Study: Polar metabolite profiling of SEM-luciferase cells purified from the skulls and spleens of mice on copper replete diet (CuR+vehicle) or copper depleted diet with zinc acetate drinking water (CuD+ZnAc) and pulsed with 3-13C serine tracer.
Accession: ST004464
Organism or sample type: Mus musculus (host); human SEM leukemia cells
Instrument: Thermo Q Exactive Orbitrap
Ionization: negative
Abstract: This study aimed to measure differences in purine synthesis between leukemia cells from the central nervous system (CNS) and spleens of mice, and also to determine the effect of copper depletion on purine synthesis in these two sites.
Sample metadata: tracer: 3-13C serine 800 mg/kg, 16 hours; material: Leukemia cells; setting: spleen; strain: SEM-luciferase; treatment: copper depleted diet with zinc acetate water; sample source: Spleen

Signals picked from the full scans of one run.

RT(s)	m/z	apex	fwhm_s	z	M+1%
203	134.007	5.1e6	105	-	-
205	231.990	4.0e7	103	-	-
205	227.005	2.5e7	105	-	-
205	106.996	1.3e7	53	-	-
205	228.997	8.3e6	71	-	-
205	154.985	8.0e6	55	-	-
206	258.986	5.4e8	109	-	-
206	259.985	4.3e8	109	-	-
206	259.978	3.6e8	109	-	-
206	197.987	2.2e8	113	-	-
206	139.990	3.5e7	13	-	-
206	379.008	4.3e6	9	-	-
207	350.976	3.3e8	108	-	-
207	92.998	4.5e6	25	-	-
207	173.007	4.1e6	78	-	-
208	396.971	4.0e7	37	-	-
208	257.971	3.0e7	110	-	-
208	257.997	2.7e7	44	-	-
208	304.979	1.1e7	103	-	-
208	226.009	4.2e6	16	-	-
208	138.992	4.1e6	23	-	-
208	218.991	3.9e6	34	-	-
209	275.980	8.9e7	109	-	-
209	244.974	1.6e7	102	-	-
209	234.970	6.0e6	62	-	-
209	178.988	3.6e6	74	-	-
210	274.981	1.3e7	106	-	-
210	395.001	7.1e6	26	-	-
211	242.982	2.5e7	105	-	-
211	262.984	5.3e6	26	-	-
211	257.956	3.7e6	8	-	-
213	110.991	1.6e8	7	-	-
213	306.968	5.9e6	22	-	-
213	214.996	3.6e6	43	-	-
214	184.023	4.1e6	55	-	-
215	277.996	8.7e6	70	-	-
215	352.982	6.2e6	98	-	-
216	231.983	2.1e7	103	-	-
216	301.012	1.3e7	102	-	-
216	215.995	9.2e6	97	-	-
216	153.993	8.5e6	8	-	-
216	258.093	6.9e6	54	-	-
216	233.977	5.1e6	8	-	-
216	228.008	3.7e6	54	-	-
217	205.987	4.7e7	107	-	-
217	200.018	3.2e7	107	-	-
217	201.002	1.2e7	107	-	-
217	153.993	8.0e6	11	-	-
217	123.995	6.1e6	52	-	-
217	124.987	4.2e6	16	-	-
218	138.986	5.6e8	59	-	-
218	110.991	1.6e8	20	-	-
218	138.020	3.5e7	110	-	-
218	124.994	1.3e7	36	-	-
218	394.925	4.4e6	39	-	-
219	257.982	3.9e9	109	-	-
219	229.987	2.2e8	108	-	-
219	154.997	5.2e6	11	-	-
219	212.018	4.2e6	64	-	-
221	260.981	4.9e7	106	-	-
221	153.993	8.7e6	23	-	-
221	305.971	7.5e6	103	-	-
222	233.982	3.8e7	108	-	-
222	139.990	3.6e7	20	-	-
222	309.986	1.2e7	97	-	-
222	123.999	1.2e7	94	-	-
222	203.995	1.2e7	105	-	-
222	201.992	1.1e7	72	-	-
222	258.005	6.4e6	16	-	-
222	208.974	6.1e6	39	-	-
222	353.976	5.8e6	56	-	-
222	236.969	5.3e6	74	-	-
222	229.017	3.7e6	36	-	-
223	110.991	1.4e8	7	-	-
223	199.010	2.5e7	103	-	-
224	198.002	4.7e6	95	-	-
225	277.990	3.7e6	15	-	-
226	154.996	4.7e6	8	-	-
226	200.014	4.4e6	71	-	-
226	226.010	4.4e6	29	-	-
228	219.983	4.2e6	22	-	-
228	246.986	4.1e6	48	-	-
228	168.046	3.9e6	47	-	-
229	257.997	2.5e7	28	-	-
229	202.987	4.1e6	103	-	-
230	260.988	4.1e7	108	-	-
230	140.982	2.7e7	107	-	-
230	230.982	1.5e7	105	-	-
231	351.980	4.9e7	108	-	-
231	175.010	8.2e6	83	-	-
231	234.985	5.7e6	102	-	-
232	394.988	1.3e7	59	-	-
232	228.979	9.0e6	70	-	-
233	230.991	2.9e7	106	-	-
233	154.996	4.3e6	10	-	-
234	303.975	6.7e7	107	-	-
234	257.870	7.9e6	52	-	-
234	243.986	4.5e6	28	-	-
234	111.991	3.7e6	18	-	-
236	308.982	6.7e7	106	-	-
